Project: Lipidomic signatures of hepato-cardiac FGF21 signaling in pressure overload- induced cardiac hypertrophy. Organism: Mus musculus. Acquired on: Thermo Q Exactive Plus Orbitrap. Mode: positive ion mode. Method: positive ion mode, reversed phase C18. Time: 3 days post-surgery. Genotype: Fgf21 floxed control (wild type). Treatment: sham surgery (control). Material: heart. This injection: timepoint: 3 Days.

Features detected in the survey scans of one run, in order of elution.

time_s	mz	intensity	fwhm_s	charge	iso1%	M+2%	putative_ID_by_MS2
553	750.544	5.5e6	14	1	52	11
557	834.582	6.8e6	10	-	-	-
560	848.614	8.1e6	16	1	55	15	C49H87NO8P+
560	835.587	2.5e6	11	-	-	-
569	818.605	3.6e7	12	1	53	14	PC O-40:7, C48H84NO7P [M+H]+
570	786.596	5.1e8	14	1	46	10	PC 36:2, C44H84NO8P [M+H]+
570	184.073	2.4e6	6	-	-	-	C5H15NO4P+
572	718.539	6.0e6	14	1	43	9	PE 34:1, C39H76NO8P [M+H]+
574	663.455	5.3e7	9	1	46	10
574	812.615	1.5e7	18	1	50	13
574	680.481	1.4e7	9	1	45	10
574	808.581	5.2e6	17	1	47	-	C44H84NNaO8P+
575	750.559	9.1e7	11	1	50	12
575	764.575	5.2e7	9	1	52	13
575	708.513	2.5e7	10	1	47	11
575	722.528	1.5e7	10	1	47	11
575	736.543	6.6e6	9	1	50	17
575	778.591	4.0e6	9	1	44	12
575	721.507	2.0e6	10	1	33	-
575	707.492	2.0e6	10	-	-	-
586	768.552	3.3e8	9	1	40	8
586	848.614	8.6e7	13	1	59	18	C49H87NO8P+
586	745.623	3.5e7	11	1	46	11	SM 37:1;O2, C42H85N2O6P [M+H]+
586	627.535	3.1e6	9	1	44	9
591	718.575	8.0e6	14	1	42	10	PC O-32:1, C40H80NO7P [M+H]+
591	776.559	3.2e6	12	1	51	14	C45H79NO7P+
592	794.569	3.6e7	10	1	51	13
597	634.541	6.2e6	9	1	40	8
597	748.586	5.6e6	16	1	41	10	PC 33:0, C41H82NO8P [M+H]+
605	820.621	1.0e7	24	1	49	14	PC O-40:6, C48H86NO7P [M+H]+
607	775.606	2.9e6	25	1	22	-
609	862.631	9.5e6	16	1	54	15	PC 42:6, C50H88NO8P [M+H]+
612	744.555	6.0e7	11	1	45	10
614	836.614	8.2e7	12	1	54	15
614	744.589	1.3e7	18	1	44	11
616	812.615	6.2e7	14	1	49	12	PC 38:3, C46H86NO8P [M+H]+
616	771.640	1.0e7	12	1	43	8	SM 39:2;O2, C44H87N2O6P [M+H]+
616	774.603	7.2e6	25	-	-	-
616	752.559	4.1e6	11	1	48	11
617	776.553	3.4e8	12	1	46	11	C45H79NO7P+
617	794.604	5.8e6	14	1	51	-	PC O-38:5, C46H84NO7P [M+H]+
617	770.572	2.4e6	12	1	41	-	C43H81NO8P+
618	720.591	1.7e7	15	1	43	10	PC O-32:0, C40H82NO7P [M+H]+
621	802.574	4.8e6	10	1	49	12
622	798.541	2.2e6	30	1	48	-
625	806.569	1.9e7	12	1	46	11
631	824.616	8.2e6	16	1	51	-	C47H87NO8P+
634	746.607	6.3e6	29	1	45	10
636	658.542	3.3e6	10	1	44	9
642	850.632	2.2e6	20	1	52	14	C49H89NO8P+
649	778.575	6.4e6	13	1	47	12
656	794.568	2.1e7	12	1	50	14
658	702.544	3.6e6	13	1	42	9	C39H77NO7P+
658	770.571	4.1e6	12	1	45	11	C43H81NO8P+
665	800.616	6.9e6	19	1	49	13	C45H87NO8P+
668	752.560	1.7e7	13	1	46	11	C43H79NO7P+
671	838.632	9.6e6	14	1	53	15
675	759.633	9.7e7	12	1	43	11	SM 38:1;O2, C43H87N2O6P [M+H]+
675	778.574	1.4e7	12	1	49	12	C45H80NO7P [M+H]+
675	862.632	1.4e7	14	1	53	16	PC 42:6, C50H88NO8P [M+H]+
675	782.569	3.9e6	12	1	51	-
676	684.204	1.6e7	11	1	65	48
676	785.652	3.3e6	12	1	46	14	SM 40:2;O2, C45H89N2O6P [M+H]+
678	781.619	4.7e6	19	1	45	11	C43H87N2O6P [M+Na]+
684	772.621	2.4e6	22	-	-	-	PC O-36:2, C44H86NO7P [M+H]+
689	784.583	1.9e6	12	1	43	-	C42H84NNaO8P+
689	762.598	3.2e7	18	1	41	11	PC 34:0, C42H84NO8P [M+H]+
701	728.560	1.0e7	14	1	46	10	C41H79NO7P+
702	811.667	9.3e6	14	1	50	13
707	788.611	1.1e8	22	1	45	11	PC 36:1, C44H86NO8P [M+H]+
707	785.656	1.3e7	14	1	33	5	SM 40:2;O2, C45H89N2O6P [M+H]+
708	846.669	2.1e6	24	-	-	-
709	810.597	4.6e6	31	1	46	10	C44H86NNaO8P+
715	796.584	2.3e6	12	1	48	13	C45H83NO8P+
722	820.585	3.3e6	12	1	50	15
739	814.631	7.0e6	27	1	49	13	PC 38:2, C46H88NO8P [M+H]+
747	636.557	2.4e6	11	1	42	8	C39H74NO5+
750	592.567	4.1e6	11	1	42	8
750	574.556	2.3e6	11	1	41	8
758	746.571	5.4e6	16	1	44	11
781	795.635	2.3e6	13	1	46	11	C44H89N2O6P [M+Na]+
782	773.652	2.5e7	14	1	49	12	SM 39:1;O2, C44H89N2O6P [M+H]+
788	776.617	2.0e6	12	1	46	13	PC 35:0, C43H86NO8P [M+H]+
791	804.589	2.8e7	8	1	65	19
791	802.632	5.7e6	12	1	52	15	PC 37:1, C45H88NO8P [M+H]+
791	780.591	4.5e6	8	1	51	-
791	652.672	2.4e6	13	1	39	9
791	830.605	2.3e6	6	1	53	-	C49H85NO7P+
793	799.669	1.4e7	10	1	44	10	SM 41:2;O2, C46H91N2O6P [M+H]+
793	834.600	2.5e6	31	1	49	-	PC 40:6, C48H84NO8P [M+H]+
795	748.623	4.4e6	14	1	45	10	PC O-34:0, C42H86NO7P [M+H]+
795	580.566	2.3e6	6	-	-	-	Cer 37:1;O2, C37H73NO3 [M+H]+
796	686.573	9.3e6	7	-	-	-	DG 40:6, C43H72O5 [M+NH4]+
798	704.560	2.8e6	6	1	40	-	C39H79NO7P+
800	730.576	5.4e6	6	1	45	9	C41H81NO7P+
800	606.583	4.2e6	4	1	43	-
800	588.572	2.2e6	4	1	38	-
800	774.638	2.2e6	12	1	48	14	PC O-36:1, C44H88NO7P [M+H]+
803	780.591	9.1e6	6	1	47	-	C45H83NO7P+
803	916.678	1.9e6	6	1	56	-	PC 46:7, C54H94NO8P [M+H]+
805	813.679	1.4e8	8	1	54	16	SM 42:2;O2, C47H93N2O6P [M+H]+
805	758.222	2.0e7	6	1	71	49
805	184.073	3.5e6	6	-	-	-	C5H15NO4P+
807	787.663	2.5e8	8	1	44	9
809	662.572	3.0e7	8	-	-	-	DG 38:4, C41H72O5 [M+NH4]+
809	790.632	8.8e6	8	1	52	13	PC 36:0, C44H88NO8P [M+H]+
809	809.650	3.6e6	8	1	41	11
809	341.304	2.3e6	8	-	-	-
811	816.646	3.3e7	8	1	50	13	PC 38:1, C46H90NO8P [M+H]+
811	756.591	4.9e6	8	1	44	-	C43H83NO7P+
811	782.607	2.0e6	8	1	46	-
814	594.582	2.7e7	8	1	43	-
814	576.572	1.6e7	8	-	-	-
816	638.573	6.2e6	8	1	40	-
816	748.586	2.3e6	8	-	-	-
818	774.601	6.1e6	8	1	45	10	C43H85NO8P+
818	646.614	5.0e6	6	1	46	-	C42H79NO3 [M+H]+
818	784.667	2.7e6	8	-	-	-	HexCer 40:1;O2, C46H89NO8 [M+H]+
818	628.603	2.3e6	6	-	-	-
820	620.598	2.2e7	8	1	45	10
820	602.588	1.2e7	8	1	45	-	C40H76NO2+
820	707.703	3.2e6	8	1	48	-
820	721.719	2.6e6	10	1	48	-
820	678.651	2.2e6	10	-	-	-
820	642.580	2.0e6	10	-	-	-
822	842.663	2.0e6	20	1	53	-	PC 40:2, C48H92NO8P [M+H]+
824	664.588	2.2e6	4	1	44	-
825	801.679	7.6e7	7	1	45	12
825	823.665	4.1e6	8	1	51	12
833	608.599	7.8e6	4	1	42	9
833	590.588	4.3e6	4	1	42	-
835	832.241	3.6e6	4	1	81	66
837	647.460	3.4e7	6	1	46	11
837	634.615	6.0e6	5	1	45	-
837	616.604	3.0e6	5	1	46	-
839	750.559	8.8e6	57	1	52	13
839	764.575	5.5e6	57	1	55	14
839	663.454	2.2e6	60	1	47	-
842	815.694	6.7e7	6	1	38	12
842	837.681	4.0e6	9	1	49	13
844	744.593	5.1e6	4	1	52	-
844	727.566	3.2e6	4	1	51	13
849	648.630	1.0e7	5	1	46	9	Cer 42:2;O2, C42H81NO3 [M+H]+
849	630.618	4.9e6	5	1	45	-	C42H80NO2+
849	622.614	3.5e7	5	1	46	10
849	604.603	1.9e7	5	1	43	9	Cer 40:1;O2, C40H79NO3 [M+H-H2O]+
849	709.719	5.7e6	5	1	49	-
849	723.734	4.3e6	5	1	48	-
849	644.596	3.8e6	5	1	40	-
849	680.667	3.3e6	5	1	45	-
855	648.630	8.9e6	4	1	45	-
855	630.620	4.4e6	4	1	44	-
860	824.656	3.7e6	5	1	59	17
860	829.717	2.2e6	7	1	52	14
864	636.630	1.6e7	5	1	46	9
864	618.619	8.3e6	5	1	45	-	Cer 41:1;O2, C41H81NO3 [M+H-H2O]+
864	737.750	1.9e6	5	1	55	-
865	723.734	3.6e6	4	1	47	-
865	658.611	2.9e6	4	1	43	-
867	814.664	1.7e8	5	1	54	13
867	197.081	8.7e6	5	-	-	-
867	797.645	2.1e6	5	-	-	-
879	650.644	2.6e7	6	1	47	-
879	632.635	1.4e7	6	1	46	-	Cer 42:1;O2, C42H83NO3 [M+H-H2O]+
879	737.750	5.3e6	6	-	-	-
879	751.765	2.5e6	4	1	49	-
879	708.698	2.1e6	4	1	41	-
881	649.510	7.2e6	7	-	-	-
881	699.595	2.8e6	15	1	46	-
881	695.503	2.4e6	8	1	52	-
887	795.628	4.0e8	6	1	57	16
887	197.080	6.4e7	6	-	-	-	C10H13O4+
887	467.314	1.2e7	6	-	-	-
887	855.685	1.1e7	6	1	39	18
887	399.252	9.9e6	6	-	-	-
887	645.487	9.6e6	6	1	49	-
887	854.683	8.0e6	8	-	-	-
887	896.747	6.8e6	6	1	67	21
887	577.424	6.4e6	6	-	-	-
887	509.361	6.1e6	6	-	-	-
887	882.732	6.0e6	6	1	62	23
887	671.502	4.4e6	6	1	51	-
887	237.111	4.2e6	6	-	-	-	C13H17O4+
887	597.487	3.5e6	10	1	46	-
887	1464.987	3.4e6	8	1	118	-
887	1447.960	2.5e6	8	1	90	-
887	1488.987	1.9e6	10	1	87	-
889	812.651	7.2e8	6	1	61	19
889	854.700	3.8e7	6	1	66	20
889	840.684	3.0e7	6	1	65	18
889	535.377	9.5e6	6	-	-	-
889	839.664	8.0e6	6	1	85	-
889	853.680	6.7e6	6	-	-	-
889	868.716	5.2e6	6	1	63	18
889	826.667	2.4e6	6	1	63	-
891	647.503	8.4e7	8	1	47	12
891	1497.976	1.3e7	8	1	63	19
891	1041.772	9.8e6	6	-	-	-
891	990.753	3.7e6	8	1	70	-	C65H96O6 [M+NH4]+
895	623.503	5.8e6	8	1	45	-
